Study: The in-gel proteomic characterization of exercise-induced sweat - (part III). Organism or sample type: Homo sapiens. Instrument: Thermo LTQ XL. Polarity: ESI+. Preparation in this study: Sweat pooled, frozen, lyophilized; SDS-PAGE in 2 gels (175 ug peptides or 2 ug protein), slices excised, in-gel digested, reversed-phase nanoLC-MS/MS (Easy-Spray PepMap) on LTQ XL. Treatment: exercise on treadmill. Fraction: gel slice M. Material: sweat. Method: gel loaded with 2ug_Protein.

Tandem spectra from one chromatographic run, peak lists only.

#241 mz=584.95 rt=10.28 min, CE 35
pic 567.02 intensité 100; pic 470.98 intensité 54; pic 491.04 intensité 30; pic 449.09 intensité 25; pic 568.11 intensité 15; pic 489.02 intensité 14; pic 376.96 intensité 12; pic 549.06 intensité 4; pic 355.07 intensité 4

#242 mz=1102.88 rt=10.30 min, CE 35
pic 1008.99 intensité 100; pic 1084.20 intensité 37; pic 988.60 intensité 32; pic 1038.28 intensité 29; pic 1036.89 intensité 24; pic 1024.87 intensité 22; pic 932.57 intensité 21; pic 1065.98 intensité 20; pic 766.42 intensité 19; pic 986.55 intensité 19; pic 842.88 intensité 18; pic 914.23 intensité 17; pic 1085.06 intensité 16; pic 1075.41 intensité 15; pic 970.06 intensité 15; pic 1026.67 intensité 13; pic 1063.77 intensité 12; pic 989.22 intensité 11

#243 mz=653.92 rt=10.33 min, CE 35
pic 635.12 intensité 100; pic 636.07 intensité 59; pic 559.06 intensité 37; pic 540.07 intensité 34; pic 483.17 intensité 30; pic 616.73 intensité 29; pic 596.06 intensité 24; pic 633.93 intensité 20; pic 606.23 intensité 17; pic 644.46 intensité 16; pic 523.17 intensité 14; pic 539.09 intensité 14; pic 596.84 intensité 13; pic 606.95 intensité 12; pic 556.81 intensité 12; pic 564.23 intensité 10; pic 599.74 intensité 10; pic 374.12 intensité 9

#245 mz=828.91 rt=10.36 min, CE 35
pic 810.90 intensité 100; pic 734.97 intensité 60; pic 771.13 intensité 56; pic 715.22 intensité 55; pic 714.22 intensité 47; pic 762.05 intensité 46; pic 772.11 intensité 35; pic 810.12 intensité 29; pic 781.00 intensité 25; pic 829.30 intensité 18; pic 800.45 intensité 14; pic 649.64 intensité 12; pic 809.51 intensité 12; pic 549.10 intensité 11; pic 697.11 intensité 11; pic 808.02 intensité 11; pic 752.73 intensité 9; pic 546.91 intensité 9

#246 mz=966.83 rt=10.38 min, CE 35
pic 872.71 intensité 100; pic 851.98 intensité 45; pic 948.05 intensité 15; pic 873.38 intensité 12; pic 871.98 intensité 11; pic 966.67 intensité 10; pic 834.73 intensité 10; pic 949.03 intensité 8; pic 841.67 intensité 8; pic 853.06 intensité 7; pic 890.91 intensité 7; pic 743.07 intensité 7; pic 778.72 intensité 6; pic 930.10 intensité 6; pic 895.43 intensité 6; pic 839.98 intensité 6; pic 837.03 intensité 5; pic 864.23 intensité 5

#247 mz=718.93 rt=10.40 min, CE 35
pic 700.98 intensité 100; pic 605.04 intensité 12; pic 604.11 intensité 6; pic 624.90 intensité 5; pic 606.99 intensité 4

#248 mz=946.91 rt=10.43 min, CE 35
pic 852.96 intensité 100; pic 815.08 intensité 68; pic 928.94 intensité 55; pic 878.01 intensité 52; pic 870.48 intensité 44; pic 833.73 intensité 42; pic 831.84 intensité 31; pic 926.82 intensité 30; pic 890.87 intensité 29; pic 623.53 intensité 25; pic 833.11 intensité 25; pic 881.27 intensité 23; pic 761.07 intensité 22; pic 889.67 intensité 18; pic 690.55 intensité 16; pic 908.42 intensité 16; pic 932.43 intensité 15; pic 920.68 intensité 14

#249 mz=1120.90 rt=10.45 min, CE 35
pic 1026.87 intensité 100; pic 1007.19 intensité 88; pic 1025.98 intensité 62; pic 1063.34 intensité 42; pic 1084.87 intensité 30; pic 1006.57 intensité 25; pic 874.94 intensité 24; pic 1103.17 intensité 22; pic 961.96 intensité 21; pic 1064.03 intensité 21; pic 997.80 intensité 21; pic 1072.86 intensité 20; pic 861.07 intensité 19; pic 1049.76 intensité 15; pic 821.90 intensité 15; pic 1111.69 intensité 14; pic 996.88 intensité 14; pic 995.05 intensité 14

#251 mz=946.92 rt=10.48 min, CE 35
pic 833.26 intensité 100; pic 929.09 intensité 98; pic 853.10 intensité 81; pic 852.40 intensité 54; pic 870.76 intensité 48; pic 815.00 intensité 37; pic 912.75 intensité 33; pic 924.52 intensité 31; pic 879.99 intensité 28; pic 832.45 intensité 26; pic 687.21 intensité 26; pic 835.14 intensité 25; pic 863.90 intensité 24; pic 928.17 intensité 23; pic 946.84 intensité 23; pic 742.80 intensité 23; pic 920.79 intensité 22; pic 692.81 intensité 20

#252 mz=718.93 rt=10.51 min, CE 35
pic 700.96 intensité 100; pic 604.97 intensité 12; pic 604.07 intensité 7; pic 606.93 intensité 6; pic 624.95 intensité 6

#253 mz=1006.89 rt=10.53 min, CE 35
pic 892.95 intensité 100; pic 912.87 intensité 25; pic 989.09 intensité 21; pic 778.86 intensité 19; pic 971.07 intensité 18; pic 958.97 intensité 17; pic 948.84 intensité 15; pic 930.54 intensité 13; pic 949.49 intensité 12; pic 910.26 intensité 8; pic 1006.84 intensité 7; pic 856.77 intensité 6; pic 895.10 intensité 6; pic 933.97 intensité 5; pic 960.24 intensité 5; pic 931.63 intensité 4; pic 986.84 intensité 4; pic 649.16 intensité 4

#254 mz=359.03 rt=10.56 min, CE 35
pic 341.01 intensité 100; pic 270.07 intensité 26; pic 269.03 intensité 18; pic 327.11 intensité 14; pic 271.10 intensité 10; pic 268.10 intensité 8; pic 287.93 intensité 7; pic 358.93 intensité 6; pic 289.04 intensité 4; pic 286.94 intensité 4
